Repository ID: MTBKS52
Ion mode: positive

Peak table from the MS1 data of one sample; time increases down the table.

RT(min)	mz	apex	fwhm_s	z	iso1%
16.89	906.800	1.7e1	6	-	-
16.90	406.322	5.1e1	4	-	-
16.90	537.509	4.8e1	4	-	-
16.90	702.679	4.7e1	8	-	-
16.90	634.859	3.8e1	8	-	-
16.90	682.637	3.5e1	4	-	-
16.90	641.563	3.2e1	3	-	-
16.90	730.702	2.9e1	4	-	-
16.90	518.452	2.9e1	6	-	-
16.90	186.143	2.8e1	5	-	-
16.90	452.413	1.8e1	5	-	-
16.90	500.402	1.1e1	4	-	-
16.90	583.586	4.9e1	14	-	-
16.90	677.662	3.9e1	3	-	-
16.90	371.309	3.6e1	3	-	-
16.90	685.421	3.0e1	9	-	-
16.90	511.491	2.3e1	4	-	-
16.90	559.358	1.0e1	4	-	-
16.91	115.085	6.6e1	16	-	-
16.91	579.546	5.7e1	7	-	-
16.91	690.668	5.5e1	9	-	-
16.91	512.510	5.1e1	10	-	-
16.91	538.159	4.2e1	5	1	39
16.91	659.602	3.9e1	7	-	-
16.91	518.461	2.9e1	19	-	-
16.91	550.171	2.4e1	5	-	-
16.91	809.828	2.0e1	5	-	-
16.92	673.629	4.5e1	5	-	-
16.92	569.576	4.4e1	8	-	-
16.92	728.706	3.8e1	5	-	-
16.92	732.727	2.8e1	5	-	-
16.93	716.690	3.5e1	4	-	-
16.93	399.297	3.5e1	4	-	-
16.93	492.442	3.1e1	4	-	-
16.93	570.469	2.6e1	3	-	-
16.93	726.692	2.4e1	5	-	-
16.93	478.434	1.7e1	4	-	-
16.94	621.597	6.6e1	20	-	-
16.94	563.514	5.6e1	7	-	-
16.94	522.488	5.2e1	7	-	-
